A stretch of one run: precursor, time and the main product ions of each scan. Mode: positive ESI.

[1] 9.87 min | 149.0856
67.0306=100
108.0582=5
108.0707=19
122.0739=8
149.0853=18

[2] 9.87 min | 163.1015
54.0353=100
81.0465=64
82.0543=66
95.0625=13
97.0780=4
122.0740=54
123.0817=12
136.0898=10
140.0851=4
163.1014=19

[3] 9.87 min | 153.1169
59.0616=5
68.0510=8
69.0462=5
70.0667=23
71.0619=10
85.0779=17
95.0624=18
109.0785=5
110.0737=36
111.0820=17
111.0940=27
112.0893=100
136.0898=25
153.1167=62

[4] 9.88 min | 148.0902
66.0354=32
67.0306=21
80.0512=3
105.0722=3
107.0627=74
108.0705=5
121.0787=4
123.9672=2
125.0735=6
148.0901=100

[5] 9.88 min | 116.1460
55.0557=2
70.0666=3
71.0871=2
72.0823=3
74.0980=47
81.0717=3
98.0986=22
116.1459=100

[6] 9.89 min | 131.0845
58.0747=4
72.0826=3
74.0979=3
85.0779=100
86.0981=7
87.0060=10
88.0061=12
88.1140=12
89.1174=14
97.0117=4

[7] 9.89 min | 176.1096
82.0544=51
86.0254=5
93.0469=8
94.0424=6
94.0545=19
95.0624=25
97.0781=6
104.0095=5
120.0585=8
134.0741=31
135.0821=88
148.0892=5
161.0857=12
176.1097=100

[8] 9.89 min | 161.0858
52.0195=5
66.0353=8
67.0306=6
68.0509=11
79.0308=33
81.0463=5
93.0468=33
107.0627=8
108.0574=3
120.0583=100
121.0662=68
122.0746=4
134.0739=13
138.0691=5
161.0857=60

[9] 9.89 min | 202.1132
52.0196=4
54.0352=6
66.0354=4
67.0305=3
68.0510=11
79.0308=24
80.0386=4
93.0468=26
95.0624=4
96.0465=6
107.0626=3
108.0581=4
119.0631=5
120.0583=45
121.0659=12
134.0742=10
161.0857=100
162.0936=5
179.0975=10
202.1134=22

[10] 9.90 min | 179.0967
55.0305=5
56.0145=19
68.0511=47
69.0463=19
81.0468=6
83.0623=8
95.0624=100
96.0465=7
96.0576=12
110.0737=15
113.0723=4
120.0584=12
121.0788=5
122.0736=8
137.0852=67
137.1101=4
138.1061=8
157.0610=5

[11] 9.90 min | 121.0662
54.0352=4
80.0383=8
81.0465=100
106.0423=5
121.0663=38

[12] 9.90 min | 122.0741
54.0353=12
68.0511=2
81.0465=33
82.0497=2
82.0541=7
95.0625=8
105.0471=3
105.0724=1
122.0740=100

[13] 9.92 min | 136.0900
54.0353=7
68.0510=15
69.0463=2
81.0465=2
83.0621=4
91.0562=10
93.0471=2
95.0625=47
96.0575=6
96.0703=23
107.0630=2
109.0785=42
110.0740=2
119.0630=5
136.0899=100

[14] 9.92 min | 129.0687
59.0618=100
60.0459=71
70.0667=28
71.0507=5
71.0699=21
72.0826=3
83.0621=37
85.0777=5
86.0811=9
86.0980=5
87.0935=7
88.0776=13
111.0941=7
112.0654=5
112.0780=7
112.0975=50
129.0690=3

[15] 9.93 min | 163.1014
54.0353=100
81.0464=66
82.0543=71
95.0624=10
97.0781=4
122.0740=62
123.0818=18
136.0897=8
140.0847=4
163.1011=24

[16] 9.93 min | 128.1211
59.0618=8
70.0667=56
85.0778=30
111.0941=100
128.1210=15

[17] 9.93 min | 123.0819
81.0464=3
82.0543=100
83.0621=5
123.0825=8

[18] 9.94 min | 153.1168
59.0620=6
68.0510=9
69.0462=5
70.0667=23
71.0619=13
85.0779=16
95.0624=20
109.0784=5
110.0737=33
111.0818=16
111.0940=26
112.0893=100
136.0900=28
153.1167=55

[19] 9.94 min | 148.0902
64.9287=3
66.0354=46
67.0306=27
80.0511=6
105.0722=4
107.0627=100
108.0706=6
121.0788=4
123.9669=4
124.9707=3
125.0737=5
148.0901=94

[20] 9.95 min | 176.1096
67.0309=3
68.0510=7
82.0544=52
83.0621=9
93.0468=10
94.0421=5
94.0546=31
95.0627=26
97.0781=10
108.0585=3
108.0708=9
110.9707=3
120.0586=9
134.0741=45
135.0820=94
149.0856=5
149.0976=7
159.0699=3
161.0857=11
176.1096=100

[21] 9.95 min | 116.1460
55.0557=1
70.0667=4
72.0824=4
74.0980=47
81.0716=2
98.0985=22
116.1459=100

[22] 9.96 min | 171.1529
55.0557=23
72.0459=100
72.0825=7
74.9787=6
83.0872=31
89.0728=99
100.1143=80
113.1097=15
126.1309=5
128.1461=6
154.1369=7
171.1527=83

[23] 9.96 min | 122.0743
54.0353=12
56.0509=1
68.0512=1
81.0465=32
82.0543=8
95.0625=8
104.0731=1
105.0472=2
122.0740=100

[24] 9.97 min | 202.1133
68.0511=6
79.0308=14
93.0468=10
95.0623=3
120.0581=21
121.0660=8
134.0741=4
161.0855=100
179.0965=14
202.1125=22

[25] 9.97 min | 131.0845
55.0222=4
57.0712=4
58.0748=3
69.0710=4
72.0823=6
74.0980=5
85.0778=100
86.0981=7
87.0058=9
88.0061=23
88.1139=12
89.1122=4
89.1173=18
97.0116=7
115.9666=7

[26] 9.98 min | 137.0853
55.0306=28
55.0431=7
59.0619=19
68.0508=4
69.0463=22
70.0669=3
79.0308=18
81.0468=4
83.0621=9
95.0624=13
96.0577=100
96.0827=4
97.0656=17
110.0741=21
110.0814=5
120.0583=10
134.8844=3
137.0849=71

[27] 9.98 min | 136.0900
54.0352=6
55.0304=2
68.0509=15
69.0465=2
81.0465=2
83.0620=3
91.0561=11
93.0463=2
95.0624=43
96.0577=6
96.0704=21
109.0786=37
119.0625=4
121.9920=2
136.0900=100

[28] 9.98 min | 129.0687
59.0619=100
60.0459=65
70.0667=30
71.0506=4
71.0700=20
72.0823=3
83.0622=39
85.0779=8
86.0620=4
86.0811=8
86.0981=5
87.0936=5
88.0775=9
111.0941=8
112.0975=46

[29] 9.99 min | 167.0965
59.0618=7
68.0511=3
70.0667=4
82.0669=3
83.0619=4
84.0826=4
85.0779=5
109.0784=16
110.0862=4
111.0940=3
112.0893=3
124.0897=7
125.0849=100
126.1052=6
150.1058=18
167.0960=11

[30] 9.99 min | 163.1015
54.0353=100
81.0465=80
82.0543=69
95.0624=12
97.0781=5
122.0740=80
123.0818=25
136.0899=14
140.0846=3
163.1014=27

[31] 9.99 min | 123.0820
81.0464=5
82.0543=100
83.0621=8
96.0704=4
123.0823=8

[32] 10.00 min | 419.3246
57.0713=39
63.9484=6
71.0872=62
72.0280=6
83.0439=7
85.1031=37
127.1515=9
149.0267=100

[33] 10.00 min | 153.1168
54.0351=4
59.0618=4
68.0510=10
69.0464=7
70.0667=25
71.0620=8
72.0822=3
85.0778=18
95.0625=20
97.0780=4
109.0784=4
110.0737=37
111.0691=4
111.0817=22
111.0939=27
112.0894=100
136.0896=25
153.1166=55

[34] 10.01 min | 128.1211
59.0619=10
70.0667=84
85.0779=28
111.0941=100
128.1212=11

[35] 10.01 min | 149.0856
67.0306=100
68.0510=4
81.0463=3
107.0627=4
108.0594=5
108.0710=14
109.0784=3
122.0740=11
149.0855=9

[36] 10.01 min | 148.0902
64.9287=5
66.0354=36
67.0306=26
80.0512=7
105.0723=10
107.0627=82
108.0706=6
121.0787=4
123.9672=7
124.9711=4
125.0737=5
148.0901=100

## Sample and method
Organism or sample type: Mus musculus
MS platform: Q Exactive
Dataset: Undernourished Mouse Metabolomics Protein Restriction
